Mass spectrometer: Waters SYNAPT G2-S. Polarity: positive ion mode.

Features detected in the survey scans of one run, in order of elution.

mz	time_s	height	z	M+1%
271.028	254	4.8e2	-	-
420.085	254	2.7e2	-	-
312.055	254	2.5e2	-	-
932.242	254	2.3e2	-	-
167.032	254	2.2e2	-	-
145.027	254	1.4e2	-	-
272.267	256	7.4e2	-	-
177.053	256	6.5e2	-	-
323.109	256	5.2e2	-	-
1003.254	256	4.1e2	-	-
650.991	256	2.9e2	-	-
315.045	256	2.3e2	-	-
304.004	256	1.9e2	-	-
98.984	256	1.4e2	-	-
510.619	258	2.7e2	-	-
201.953	258	1.7e2	-	-
231.118	258	1.4e2	-	-
259.149	259	5.9e2	-	-
988.274	261	4.9e2	-	-
656.184	261	4.7e2	-	-
71.929	261	3.2e2	-	-
114.971	261	2.7e2	-	-
494.132	261	2.3e2	-	-
355.170	262	7.2e2	-	-
191.942	262	2.8e2	-	-
1048.522	264	4.9e2	-	-
385.123	264	3.7e2	-	-
508.622	264	3.3e2	-	-
178.122	264	1.9e2	-	-
357.825	267	7.5e2	-	-
457.204	267	7.3e2	-	-
434.351	267	4.8e2	-	-
172.861	267	2.3e2	-	-
157.082	267	2.2e2	-	-
194.116	268	3.1e2	-	-
96.972	268	2.1e2	-	-
166.958	268	1.8e2	-	-
113.939	268	1.6e2	-	-
201.887	270	3.7e2	-	-
234.861	270	2.3e2	-	-
367.827	270	1.2e2	-	-
552.271	271	5.8e2	-	-
230.887	271	1.5e2	-	-
258.885	271	1.5e2	-	-
247.888	273	3.4e2	-	-
108.961	273	1.7e2	-	-
225.912	273	1.2e2	-	-
177.126	275	1.9e2	-	-
125.985	276	3.6e2	-	-
287.145	276	3.6e2	-	-
213.887	276	2.6e2	-	-
114.965	276	1.9e2	-	-
137.963	276	1.4e2	-	-
199.092	278	6.8e2	-	-
179.062	278	2.2e2	-	-
87.944	278	2.1e2	-	-
358.498	280	3.2e2	-	-
193.915	280	2.1e2	-	-
158.095	280	1.7e2	-	-
197.900	280	1.6e2	-	-
335.133	282	5.2e2	-	-
539.297	282	4.7e2	-	-
510.063	282	4.6e2	-	-
251.183	282	4.2e2	-	-
143.958	282	1.8e2	-	-
289.141	284	3.2e2	-	-
289.131	284	2.7e2	-	-
279.860	284	2.4e2	-	-
103.955	284	1.7e2	-	-
148.074	284	1.5e2	-	-
196.910	286	2.9e2	-	-
285.128	286	2.0e2	-	-
227.124	287	4.3e2	-	-
301.073	287	3.2e2	-	-
136.922	287	2.6e2	-	-
262.855	288	3.8e2	-	-
223.906	288	2.7e2	-	-
150.913	288	1.6e2	-	-
171.098	288	1.3e2	-	-
208.942	291	6.9e2	-	-
104.008	291	3.1e2	-	-
574.367	291	2.6e2	-	-
161.094	291	1.8e2	-	-
212.879	291	1.8e2	-	-
187.125	291	1.5e2	-	-
191.938	292	5.0e2	-	-
213.109	292	1.9e2	-	-
236.165	296	3.4e2	-	-
791.959	300	6.0e2	-	-
546.730	302	4.6e2	-	-
890.708	302	3.5e2	-	-
792.073	304	6.9e2	-	-
397.307	304	4.4e2	-	-
792.517	305	3.9e2	-	-
713.164	305	3.6e2	-	-
71.929	307	2.4e2	-	-
99.968	309	2.8e2	-	-
785.297	310	2.9e2	-	-
217.858	312	3.4e2	-	-
307.858	315	4.0e2	-	-
